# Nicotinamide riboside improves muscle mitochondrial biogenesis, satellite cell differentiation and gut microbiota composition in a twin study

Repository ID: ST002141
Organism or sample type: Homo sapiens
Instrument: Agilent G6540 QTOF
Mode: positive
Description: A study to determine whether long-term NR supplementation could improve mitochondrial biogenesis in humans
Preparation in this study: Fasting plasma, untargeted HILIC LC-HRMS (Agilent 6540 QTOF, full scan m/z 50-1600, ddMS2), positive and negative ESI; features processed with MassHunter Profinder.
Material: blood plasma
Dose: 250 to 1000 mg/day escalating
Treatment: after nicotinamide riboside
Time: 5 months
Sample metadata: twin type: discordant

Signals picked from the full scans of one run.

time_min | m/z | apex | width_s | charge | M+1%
0.10 | 174.954 | 5.1e2 | 7 | - | -
0.10 | 440.355 | 3.9e2 | 9 | - | -
0.11 | 128.116 | 4.9e2 | 7 | - | -
0.11 | 226.121 | 4.1e2 | 9 | - | -
0.12 | 141.102 | 6.8e2 | 18 | - | -
0.12 | 498.402 | 5.1e2 | 5 | - | -
0.13 | 349.292 | 4.3e2 | 9 | - | -
0.13 | 435.366 | 3.7e2 | 4 | - | -
0.14 | 350.290 | 4.6e2 | 6 | - | -
0.14 | 197.129 | 3.9e2 | 6 | - | -
0.14 | 398.373 | 3.7e2 | 8 | - | -
0.15 | 139.050 | 6.0e2 | 14 | - | -
0.16 | 354.334 | 5.7e2 | 7 | - | -
0.16 | 208.135 | 4.0e2 | 6 | - | -
0.17 | 256.176 | 5.6e2 | 7 | - | -
0.17 | 645.494 | 4.4e2 | 4 | - | -
0.17 | 200.165 | 4.2e2 | 12 | - | -
0.18 | 303.137 | 5.2e2 | 4 | - | -
0.18 | 346.127 | 4.6e2 | 7 | - | -
0.18 | 169.089 | 4.6e2 | 6 | - | -
0.18 | 209.201 | 4.5e2 | 4 | - | -
0.18 | 153.102 | 4.3e2 | 3 | - | -
0.18 | 144.140 | 3.9e2 | 6 | - | -
0.19 | 210.161 | 5.7e2 | 6 | - | -
0.19 | 164.142 | 5.2e2 | 5 | - | -
0.19 | 369.347 | 4.0e2 | 20 | - | -
0.20 | 365.344 | 8.6e2 | 16 | - | -
0.20 | 364.305 | 6.3e2 | 12 | - | -
0.20 | 83.060 | 3.7e2 | 7 | - | -
0.21 | 193.142 | 7.9e2 | 14 | - | -
0.21 | 300.199 | 7.1e2 | 12 | - | -
0.21 | 288.226 | 4.5e2 | 9 | - | -
0.21 | 123.055 | 3.8e2 | 12 | - | -
0.21 | 542.426 | 3.7e2 | 7 | - | -
0.22 | 172.097 | 6.1e2 | 18 | - | -
0.22 | 325.203 | 5.4e2 | 7 | - | -
0.22 | 198.186 | 4.4e2 | 9 | - | -
0.22 | 62.929 | 4.3e2 | 16 | - | -
0.22 | 508.543 | 4.1e2 | 12 | - | -
0.22 | 182.962 | 4.1e2 | 10 | - | -
0.23 | 213.145 | 7.6e2 | 6 | - | -
0.23 | 272.234 | 7.3e2 | 12 | - | -
0.23 | 136.050 | 6.5e2 | 6 | - | -
0.23 | 528.435 | 5.0e2 | 12 | - | -
0.23 | 327.201 | 4.8e2 | 9 | - | -
0.23 | 605.384 | 4.4e2 | 12 | - | -
0.23 | 211.143 | 4.2e2 | 6 | - | -
0.23 | 227.209 | 3.7e2 | 7 | - | -
0.24 | 201.100 | 7.5e2 | 3 | - | -
0.24 | 125.070 | 5.1e2 | 4 | - | -
0.24 | 352.320 | 5.0e2 | 9 | - | -
0.25 | 428.337 | 1.3e3 | 19 | - | -
0.25 | 172.956 | 9.3e2 | 6 | - | -
0.25 | 251.153 | 6.1e2 | 7 | - | -
0.25 | 280.239 | 5.9e2 | 10 | - | -
0.25 | 410.346 | 5.0e2 | 8 | - | -
0.25 | 572.462 | 4.8e2 | 4 | - | -
0.26 | 429.337 | 6.9e2 | 13 | - | -
0.26 | 256.177 | 6.3e2 | 10 | - | -
0.26 | 142.122 | 5.9e2 | 10 | - | -
0.26 | 484.407 | 4.6e2 | 10 | - | -
0.28 | 396.358 | 7.3e2 | 13 | - | -
0.28 | 379.323 | 4.9e2 | 11 | - | -
0.29 | 409.372 | 9.7e2 | 21 | - | -
0.29 | 156.112 | 6.4e2 | 9 | - | -
0.29 | 319.285 | 6.1e2 | 16 | - | -
0.29 | 585.479 | 6.1e2 | 12 | - | -
0.29 | 224.129 | 6.0e2 | 15 | - | -
0.29 | 279.159 | 4.9e2 | 13 | - | -
0.30 | 226.124 | 4.3e2 | 9 | - | -
0.30 | 572.451 | 4.2e2 | 5 | - | -
0.30 | 145.075 | 4.0e2 | 6 | - | -
0.30 | 688.524 | 3.9e2 | 4 | - | -
0.31 | 272.229 | 6.3e2 | 10 | - | -
0.31 | 325.201 | 5.7e2 | 7 | - | -
0.31 | 139.074 | 4.2e2 | 6 | - | -
0.31 | 454.378 | 4.1e2 | 6 | - | -
0.32 | 126.110 | 6.5e2 | 4 | - | -
0.32 | 688.517 | 6.0e2 | 15 | - | -
0.32 | 199.180 | 5.9e2 | 16 | - | -
0.32 | 206.191 | 5.5e2 | 13 | - | -
0.32 | 152.116 | 4.7e2 | 6 | - | -
0.33 | 243.134 | 8.4e2 | 13 | - | -
0.33 | 214.181 | 7.6e2 | 6 | - | -
0.33 | 337.324 | 6.5e2 | 9 | - | -
0.33 | 382.379 | 6.3e2 | 10 | 1 | 35
0.33 | 144.138 | 6.1e2 | 6 | - | -
0.33 | 472.372 | 4.8e2 | 14 | - | -
0.33 | 121.088 | 4.5e2 | 10 | - | -
0.33 | 408.332 | 4.4e2 | 4 | - | -
0.33 | 131.081 | 4.0e2 | 12 | - | -
0.33 | 349.295 | 3.9e2 | 6 | - | -
0.34 | 155.119 | 7.0e2 | 5 | - | -
0.34 | 428.385 | 6.9e2 | 11 | - | -
0.34 | 138.101 | 5.0e2 | 13 | - | -
0.34 | 453.344 | 4.5e2 | 10 | - | -
0.34 | 498.399 | 4.3e2 | 6 | - | -
0.34 | 421.355 | 4.2e2 | 8 | - | -
0.35 | 74.096 | 5.8e2 | 17 | - | -
0.35 | 277.199 | 5.0e2 | 10 | - | -
0.35 | 290.285 | 4.9e2 | 5 | - | -
0.35 | 150.112 | 4.7e2 | 7 | - | -
0.35 | 223.987 | 4.5e2 | 8 | - | -
0.36 | 227.175 | 1.4e3 | 7 | - | -
0.36 | 195.148 | 1.1e3 | 4 | - | -
0.36 | 169.131 | 5.4e2 | 17 | - | -
0.36 | 89.060 | 4.7e2 | 4 | - | -
0.37 | 239.151 | 1.0e3 | 9 | - | -
0.37 | 167.154 | 6.0e2 | 7 | - | -
0.37 | 197.129 | 5.2e2 | 8 | - | -
0.38 | 528.427 | 4.6e2 | 4 | - | -
0.38 | 235.131 | 4.1e2 | 5 | - | -
0.39 | 242.222 | 8.8e2 | 7 | - | -
0.39 | 141.959 | 8.0e2 | 4 | - | -
0.39 | 243.136 | 6.9e2 | 14 | - | -
0.39 | 211.171 | 4.8e2 | 9 | - | -
0.39 | 255.207 | 4.5e2 | 6 | - | -
0.40 | 257.223 | 7.3e2 | 10 | - | -
0.41 | 344.228 | 5.1e2 | 4 | - | -
0.43 | 694.495 | 1.8e3 | 2 | - | -
0.43 | 846.754 | 1.6e3 | 2 | - | -
0.43 | 520.413 | 1.4e3 | 2 | - | -
0.44 | 639.323 | 1.7e3 | 7 | - | -
0.45 | 175.148 | 1.9e3 | 4 | - | -
0.45 | 303.234 | 1.4e3 | 4 | - | -
0.45 | 578.334 | 1.4e3 | 4 | - | -
0.46 | 378.325 | 1.8e3 | 7 | - | -
0.46 | 301.216 | 1.6e3 | 4 | - | -
0.46 | 210.159 | 1.5e3 | 6 | - | -
0.46 | 453.399 | 1.4e3 | 10 | - | -
0.46 | 459.348 | 1.3e3 | 4 | - | -
0.46 | 242.218 | 1.2e3 | 7 | - | -
0.46 | 602.435 | 1.0e3 | 4 | - | -
0.47 | 542.290 | 1.9e3 | 3 | - | -
0.47 | 600.319 | 1.6e3 | 4 | - | -
0.47 | 213.148 | 1.6e3 | 5 | - | -
0.47 | 59.060 | 1.6e3 | 2 | - | -
0.47 | 541.449 | 1.5e3 | 6 | - | -
0.47 | 497.424 | 1.4e3 | 9 | - | -
0.47 | 628.499 | 1.0e3 | 13 | - | -
0.48 | 644.493 | 1.8e3 | 6 | - | -
0.48 | 658.509 | 1.5e3 | 13 | - | -
0.48 | 692.360 | 9.4e2 | 4 | - | -
0.49 | 315.135 | 1.9e3 | 4 | - | -
0.49 | 753.378 | 1.5e3 | 5 | - | -
0.49 | 59.049 | 9.3e2 | 7 | - | -
0.50 | 578.282 | 1.9e3 | 2 | - | -
0.50 | 378.213 | 1.7e3 | 4 | - | -
0.50 | 810.408 | 1.7e3 | 3 | - | -
0.50 | 506.260 | 1.3e3 | 3 | - | -
0.50 | 123.097 | 1.0e3 | 9 | - | -
0.50 | 688.520 | 1.0e3 | 7 | - | -
0.50 | 794.383 | 8.1e2 | 4 | - | -
0.50 | 585.476 | 6.6e2 | 12 | - | -
0.51 | 882.433 | 1.9e3 | 5 | - | -
0.51 | 420.229 | 9.1e2 | 3 | - | -
0.52 | 940.476 | 1.9e3 | 4 | 1 | 50
0.52 | 530.283 | 1.9e3 | 7 | - | -
0.52 | 768.399 | 1.8e3 | 4 | 1 | 52
0.52 | 710.359 | 1.7e3 | 4 | - | -
0.52 | 754.385 | 1.6e3 | 6 | 1 | 41
0.52 | 708.345 | 1.6e3 | 4 | - | -
0.52 | 766.388 | 1.3e3 | 4 | - | -
0.52 | 262.252 | 7.4e2 | 9 | - | -
0.53 | 838.410 | 1.9e3 | 3 | 1 | 47
0.53 | 301.118 | 1.6e3 | 5 | - | -
0.53 | 896.448 | 1.5e3 | 4 | 1 | 64
0.53 | 1070.537 | 1.4e3 | 3 | 1 | 55
0.53 | 488.270 | 1.3e3 | 4 | - | -
0.53 | 824.404 | 1.1e3 | 6 | - | -
0.53 | 162.128 | 1.0e3 | 10 | - | -
0.53 | 1068.521 | 9.9e2 | 2 | - | -
0.53 | 954.469 | 9.4e2 | 5 | - | -
0.53 | 117.101 | 9.3e2 | 7 | - | -
0.53 | 1054.508 | 9.3e2 | 6 | - | -
0.53 | 684.344 | 7.5e2 | 4 | - | -
0.53 | 135.116 | 7.3e2 | 4 | - | -
0.54 | 559.275 | 1.9e3 | 3 | - | -
0.54 | 1012.496 | 1.7e3 | 4 | 1 | 59
0.54 | 594.313 | 1.7e3 | 6 | - | -
0.54 | 1098.536 | 1.5e3 | 2 | - | -
0.54 | 1200.596 | 1.5e3 | 4 | - | -
0.54 | 968.473 | 1.5e3 | 3 | 1 | 80
0.54 | 883.439 | 1.5e3 | 6 | - | -
0.54 | 678.330 | 1.4e3 | 6 | - | -
0.54 | 547.233 | 1.4e3 | 4 | - | -
0.54 | 510.254 | 1.3e3 | 3 | - | -
0.54 | 143.117 | 1.0e3 | 12 | - | -
0.54 | 1026.511 | 1.0e3 | 3 | - | -
0.54 | 1186.584 | 9.7e2 | 6 | - | -
0.54 | 861.421 | 9.0e2 | 3 | - | -
0.54 | 285.298 | 8.9e2 | 10 | - | -
0.54 | 391.341 | 8.6e2 | 10 | - | -
0.54 | 668.349 | 8.1e2 | 2 | - | -
0.54 | 234.222 | 7.8e2 | 7 | - | -
0.54 | 346.132 | 7.6e2 | 6 | - | -
0.54 | 180.102 | 7.6e2 | 6 | - | -
0.54 | 828.415 | 7.1e2 | 4 | - | -
0.54 | 601.470 | 6.6e2 | 9 | - | -
0.55 | 970.484 | 2.0e3 | 4 | 1 | 45
0.55 | 257.224 | 1.9e3 | 4 | - | -
0.55 | 1014.508 | 1.8e3 | 4 | - | -
0.55 | 475.219 | 1.8e3 | 2 | - | -
0.55 | 489.234 | 1.6e3 | 3 | - | -
0.55 | 447.309 | 1.4e3 | 3 | - | -
0.55 | 826.416 | 1.3e3 | 4 | - | -
0.55 | 956.472 | 1.3e3 | 4 | - | -
0.55 | 368.192 | 1.2e3 | 3 | - | -
0.55 | 1142.559 | 1.2e3 | 7 | - | -
0.55 | 825.411 | 1.2e3 | 5 | - | -
0.55 | 724.369 | 1.2e3 | 6 | - | -
0.55 | 428.337 | 1.2e3 | 12 | - | -
0.55 | 1330.661 | 1.1e3 | 3 | - | -
0.55 | 1228.599 | 9.4e2 | 5 | - | -
0.55 | 912.457 | 9.0e2 | 2 | - | -
0.55 | 731.357 | 7.8e2 | 2 | - | -
0.55 | 812.405 | 7.4e2 | 2 | - | -
0.55 | 538.536 | 7.3e2 | 10 | - | -
0.55 | 710.208 | 6.5e2 | 7 | - | -
0.55 | 855.430 | 6.1e2 | 3 | - | -
0.56 | 1158.587 | 1.8e3 | 3 | 1 | 59
0.56 | 607.295 | 1.5e3 | 2 | 1 | 47
0.56 | 1056.520 | 1.4e3 | 6 | 1 | 79
0.56 | 1144.573 | 1.4e3 | 4 | - | -
0.56 | 856.449 | 1.2e3 | 2 | - | -
0.56 | 842.421 | 1.2e3 | 4 | - | -
0.56 | 1042.520 | 1.1e3 | 9 | - | -
0.56 | 819.412 | 1.0e3 | 4 | - | -
0.56 | 170.119 | 1.0e3 | 6 | - | -
0.56 | 1100.546 | 1.0e3 | 9 | - | -
0.56 | 821.414 | 9.7e2 | 2 | - | -
0.56 | 955.475 | 9.7e2 | 8 | - | -
0.56 | 1156.576 | 8.9e2 | 4 | 1 | 77
0.56 | 239.080 | 8.8e2 | 5 | - | -
0.57 | 986.511 | 1.6e3 | 2 | - | -
0.57 | 1288.653 | 1.1e3 | 4 | 1 | 52
0.57 | 984.495 | 9.0e2 | 6 | - | -
0.57 | 447.222 | 8.5e2 | 6 | - | -
0.57 | 890.446 | 8.5e2 | 6 | - | -
0.57 | 1086.536 | 8.5e2 | 8 | - | -
0.57 | 1274.632 | 7.8e2 | 8 | - | -
0.57 | 914.459 | 6.7e2 | 6 | - | -
0.57 | 949.473 | 5.2e2 | 5 | - | -
0.57 | 213.195 | 5.2e2 | 9 | - | -
0.57 | 861.931 | 4.3e2 | 4 | 2 | 164
0.58 | 737.361 | 1.3e3 | 4 | - | -
0.58 | 1116.576 | 1.1e3 | 2 | - | -
0.58 | 203.064 | 9.8e2 | 11 | - | -
0.58 | 735.343 | 7.9e2 | 4 | - | -
0.58 | 216.195 | 6.2e2 | 5 | - | -
0.58 | 242.222 | 6.0e2 | 4 | - | -
0.58 | 1419.719 | 5.4e2 | 2 | - | -
0.58 | 1016.518 | 5.2e2 | 3 | - | -
0.59 | 451.427 | 1.5e3 | 3 | - | -
0.59 | 972.474 | 1.2e3 | 2 | - | -
0.59 | 181.096 | 1.1e3 | 3 | - | -
0.59 | 869.440 | 1.1e3 | 4 | - | -
0.59 | 902.457 | 8.9e2 | 2 | - | -
0.59 | 868.430 | 8.0e2 | 8 | - | -
0.59 | 1058.532 | 6.1e2 | 8 | - | -
0.59 | 900.446 | 6.0e2 | 3 | - | -
0.60 | 155.118 | 1.4e3 | 3 | - | -
0.60 | 615.246 | 1.3e3 | 3 | - | -
0.60 | 582.249 | 1.1e3 | 4 | - | -
0.60 | 934.471 | 1.0e3 | 4 | - | -
0.60 | 316.321 | 8.7e2 | 5 | - | -
0.60 | 1246.641 | 7.7e2 | 3 | - | -
0.60 | 998.491 | 7.4e2 | 9 | - | -
0.60 | 1216.601 | 5.5e2 | 2 | - | -
0.60 | 1114.559 | 5.5e2 | 4 | - | -
0.61 | 140.108 | 1.5e3 | 3 | - | -
0.61 | 311.314 | 1.4e3 | 9 | - | -
0.61 | 182.190 | 1.2e3 | 4 | - | -
0.61 | 708.496 | 1.2e3 | 4 | - | -
0.61 | 1032.521 | 9.5e2 | 3 | - | -
0.61 | 243.133 | 9.5e2 | 7 | - | -
0.61 | 1000.006 | 7.2e2 | 5 | 2 | 80
0.61 | 1020.510 | 6.4e2 | 5 | - | -
0.61 | 436.215 | 6.4e2 | 4 | - | -
0.61 | 251.154 | 6.2e2 | 5 | - | -
0.61 | 237.233 | 6.2e2 | 7 | - | -
0.61 | 72.044 | 4.9e2 | 4 | - | -
0.61 | 364.142 | 4.5e2 | 4 | - | -
0.62 | 430.382 | 1.9e3 | 3 | - | -
0.62 | 699.405 | 1.1e3 | 2 | - | -
0.62 | 453.394 | 1.0e3 | 11 | - | -
0.62 | 128.107 | 9.9e2 | 7 | - | -
0.62 | 992.998 | 6.7e2 | 4 | - | -
0.62 | 1232.612 | 5.7e2 | 5 | - | -
0.63 | 126.091 | 1.8e3 | 4 | - | -
0.63 | 114.055 | 1.5e3 | 10 | - | -
0.63 | 218.078 | 8.6e2 | 10 | - | -
0.63 | 159.157 | 7.6e2 | 4 | - | -
0.63 | 647.239 | 7.4e2 | 2 | - | -
0.63 | 358.094 | 6.7e2 | 4 | - | -
0.63 | 385.351 | 4.7e2 | 4 | - | -
0.64 | 184.206 | 1.9e3 | 3 | - | -
0.64 | 707.491 | 1.6e3 | 4 | - | -
0.64 | 194.119 | 1.4e3 | 9 | - | -
0.64 | 154.087 | 1.1e3 | 4 | - | -
0.64 | 195.148 | 1.0e3 | 5 | - | -
0.64 | 182.153 | 1.0e3 | 7 | - | -
0.64 | 141.102 | 8.3e2 | 6 | - | -
0.64 | 168.103 | 7.2e2 | 3 | - | -
0.64 | 1064.532 | 5.9e2 | 5 | 2 | 108
0.64 | 289.293 | 5.4e2 | 4 | - | -
0.64 | 805.390 | 4.4e2 | 3 | - | -
0.65 | 178.159 | 1.8e3 | 2 | - | -
0.65 | 156.102 | 1.1e3 | 5 | - | -
0.65 | 659.517 | 6.0e2 | 5 | - | -
0.65 | 176.144 | 6.0e2 | 5 | - | -
0.65 | 1014.005 | 4.4e2 | 5 | - | -
0.65 | 1402.685 | 4.0e2 | 4 | - | -
0.66 | 842.603 | 1.6e3 | 2 | - | -
0.66 | 280.247 | 8.0e2 | 5 | - | -
0.66 | 599.249 | 6.6e2 | 3 | - | -
0.66 | 1087.542 | 4.7e2 | 4 | - | -
0.67 | 864.642 | 1.9e3 | 2 | - | -
0.67 | 154.159 | 7.9e2 | 5 | - | -
0.70 | 496.340 | 1.1e3 | 4 | - | -
0.70 | 166.063 | 1.0e3 | 3 | - | -
0.70 | 1498.111 | 5.2e2 | 4 | - | -
0.71 | 476.307 | 1.7e3 | 2 | - | -
0.71 | 520.334 | 1.6e3 | 4 | - | -
0.71 | 344.228 | 1.5e3 | 4 | - | -
0.71 | 123.055 | 1.4e3 | 4 | - | -
0.71 | 388.255 | 1.4e3 | 2 | - | -
0.71 | 239.148 | 1.2e3 | 12 | - | -
0.72 | 359.299 | 1.3e3 | 4 | - | -
0.73 | 1507.104 | 1.5e3 | 2 | - | -
0.73 | 89.060 | 1.5e3 | 3 | - | -
0.73 | 826.593 | 1.4e3 | 4 | - | -
0.73 | 1559.136 | 7.5e2 | 4 | 1 | 101
0.74 | 824.561 | 1.8e3 | 6 | 1 | 36
0.74 | 738.543 | 1.7e3 | 2 | - | -
0.74 | 213.100 | 1.6e3 | 4 | - | -
0.74 | 1482.091 | 1.3e3 | 3 | 1 | 126
0.74 | 206.139 | 1.2e3 | 2 | - | -
0.74 | 820.525 | 1.1e3 | 9 | 1 | 60
0.74 | 286.144 | 7.6e2 | 10 | - | -
0.74 | 72.044 | 7.4e2 | 12 | - | -
0.74 | 133.083 | 7.2e2 | 6 | - | -
0.74 | 333.300 | 6.9e2 | 24 | - | -
0.74 | 311.126 | 6.7e2 | 10 | - | -
0.74 | 582.244 | 6.3e2 | 3 | - | -
0.74 | 381.341 | 5.7e2 | 7 | - | -
0.75 | 300.202 | 1.7e3 | 3 | - | -
0.75 | 195.088 | 1.5e3 | 6 | - | -
0.75 | 802.592 | 1.3e3 | 5 | 1 | 53
0.75 | 162.128 | 9.7e2 | 16 | - | -
0.75 | 846.535 | 6.5e2 | 6 | - | -
0.76 | 123.116 | 1.9e3 | 4 | - | -
0.76 | 527.434 | 1.6e3 | 62 | - | -
0.76 | 1550.121 | 1.3e3 | 4 | 1 | 75
0.76 | 555.363 | 1.2e3 | 2 | - | -
0.76 | 181.134 | 9.0e2 | 15 | - | -
0.76 | 428.335 | 8.5e2 | 6 | - | -
0.76 | 665.301 | 8.0e2 | 3 | - | -
0.76 | 126.128 | 6.5e2 | 4 | - | -
0.76 | 310.117 | 6.0e2 | 7 | - | -
0.77 | 1522.085 | 1.4e3 | 2 | 1 | 91
0.77 | 243.135 | 8.0e2 | 15 | - | -
0.77 | 340.354 | 7.5e2 | 17 | - | -
0.77 | 516.417 | 5.1e2 | 2 | - | -
0.77 | 354.337 | 4.7e2 | 5 | - | -
0.78 | 358.283 | 1.9e3 | 2 | - | -
0.78 | 139.051 | 1.7e3 | 3 | - | -
0.78 | 164.075 | 1.6e3 | 2 | - | -
0.78 | 336.322 | 1.5e3 | 16 | - | -
0.78 | 196.170 | 8.2e2 | 6 | - | -
0.78 | 391.343 | 7.4e2 | 30 | - | -
0.78 | 175.096 | 6.8e2 | 12 | - | -
0.78 | 1498.083 | 6.6e2 | 2 | - | -
0.78 | 710.207 | 6.5e2 | 17 | - | -
0.78 | 924.015 | 6.2e2 | 16 | - | -
0.78 | 795.366 | 5.1e2 | 5 | - | -
0.79 | 738.507 | 1.5e3 | 5 | - | -
0.79 | 143.118 | 1.1e3 | 38 | - | -
0.79 | 229.198 | 8.7e2 | 18 | - | -
0.79 | 1500.099 | 7.4e2 | 5 | 1 | 70
0.79 | 353.148 | 6.5e2 | 12 | - | -
0.79 | 230.176 | 6.1e2 | 6 | - | -
0.79 | 462.320 | 5.6e2 | 12 | - | -
0.79 | 688.517 | 4.9e2 | 14 | - | -
0.80 | 288.290 | 2.0e3 | 12 | - | -
0.80 | 515.413 | 1.6e3 | 12 | 1 | 34
0.80 | 532.439 | 1.5e3 | 13 | - | -
0.80 | 272.259 | 1.3e3 | 6 | - | -
0.80 | 442.293 | 8.1e2 | 3 | - | -
0.80 | 311.129 | 5.8e2 | 9 | - | -
0.80 | 538.540 | 5.7e2 | 37 | - | -
0.80 | 211.144 | 4.3e2 | 3 | - | -
0.81 | 239.082 | 7.5e2 | 7 | - | -
0.81 | 141.111 | 6.9e2 | 8 | - | -
0.81 | 708.500 | 4.1e2 | 4 | - | -
0.81 | 337.324 | 4.1e2 | 6 | - | -
0.82 | 718.540 | 1.9e3 | 5 | - | -
0.82 | 332.262 | 1.5e3 | 2 | - | -
0.82 | 714.505 | 1.0e3 | 4 | - | -
0.82 | 148.112 | 7.4e2 | 12 | - | -
